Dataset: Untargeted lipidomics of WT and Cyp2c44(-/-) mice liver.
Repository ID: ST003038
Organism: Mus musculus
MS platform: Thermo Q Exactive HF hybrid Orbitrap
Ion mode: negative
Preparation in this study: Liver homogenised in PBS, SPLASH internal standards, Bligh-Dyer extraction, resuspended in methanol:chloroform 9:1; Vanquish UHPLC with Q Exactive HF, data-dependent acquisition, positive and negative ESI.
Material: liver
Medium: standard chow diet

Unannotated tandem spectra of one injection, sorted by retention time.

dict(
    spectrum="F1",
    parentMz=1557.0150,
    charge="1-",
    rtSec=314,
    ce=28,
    mass=np.array([154.813, 217.299, 224.069, 239.565, 242.080, 255.233, 256.237, 281.249, 403.859, 480.310, 481.313, 506.325, 540.331, 566.346]),
    rel=np.array([3, 5, 8, 3, 4, 100, 4, 75, 3, 71, 4, 26, 56, 39])
)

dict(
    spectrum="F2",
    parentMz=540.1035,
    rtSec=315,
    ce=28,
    mass=np.array([78.959, 224.070, 255.233, 480.310]),
    rel=np.array([3, 9, 100, 75])
)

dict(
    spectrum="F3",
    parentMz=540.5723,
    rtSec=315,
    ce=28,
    mass=np.array([78.959, 224.070, 242.081, 255.233, 256.236, 480.310, 481.314]),
    rel=np.array([3, 10, 2, 100, 12, 65, 4])
)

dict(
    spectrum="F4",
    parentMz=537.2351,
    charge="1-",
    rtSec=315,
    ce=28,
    mass=np.array([59.014, 87.009, 101.025, 117.962, 300.951, 397.251, 459.135, 468.049, 479.372, 515.621]),
    rel=np.array([36, 42, 42, 33, 37, 37, 35, 33, 100, 38])
)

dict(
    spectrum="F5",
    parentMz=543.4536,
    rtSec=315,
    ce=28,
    mass=np.array([78.959, 168.043, 224.069, 225.073, 226.074, 227.077, 255.233, 256.237, 257.240, 258.242, 481.314, 482.316, 483.319, 484.326]),
    rel=np.array([4, 2, 6, 6, 6, 2, 42, 88, 52, 38, 15, 18, 100, 3])
)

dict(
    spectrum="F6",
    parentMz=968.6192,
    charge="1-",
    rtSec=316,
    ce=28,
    mass=np.array([473.283, 474.286]),
    rel=np.array([100, 8])
)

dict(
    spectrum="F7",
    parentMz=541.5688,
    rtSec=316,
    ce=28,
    mass=np.array([78.959, 152.996, 168.044, 224.070, 225.073, 255.233, 256.237, 257.239, 480.310, 481.314, 482.316]),
    rel=np.array([4, 2, 2, 10, 4, 61, 100, 5, 8, 85, 11])
)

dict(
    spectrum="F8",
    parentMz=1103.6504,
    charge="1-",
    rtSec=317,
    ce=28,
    mass=np.array([81.085, 112.986, 210.246, 213.025, 255.234, 285.237, 300.956, 369.206, 473.283, 480.310, 540.327, 608.319, 671.147]),
    rel=np.array([2, 100, 2, 14, 18, 3, 4, 3, 5, 7, 6, 15, 3])
)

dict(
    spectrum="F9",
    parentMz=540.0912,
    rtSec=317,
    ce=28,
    mass=np.array([78.959, 224.070, 255.233, 480.310]),
    rel=np.array([3, 9, 100, 54])
)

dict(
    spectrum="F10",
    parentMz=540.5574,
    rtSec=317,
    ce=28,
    mass=np.array([78.959, 224.070, 255.233, 256.236, 480.310, 481.315]),
    rel=np.array([3, 9, 100, 7, 55, 9])
)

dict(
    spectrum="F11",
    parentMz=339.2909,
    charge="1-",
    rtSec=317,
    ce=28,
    mass=np.array([339.193, 339.215, 339.291]),
    rel=np.array([1, 1, 100])
)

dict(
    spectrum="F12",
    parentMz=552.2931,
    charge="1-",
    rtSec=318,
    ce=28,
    mass=np.array([73.029, 78.959, 112.986, 117.020, 140.012, 196.039, 214.050, 255.233, 256.237, 300.974, 452.279, 453.277, 552.295]),
    rel=np.array([3, 3, 2, 9, 3, 10, 2, 100, 4, 4, 55, 3, 6])
)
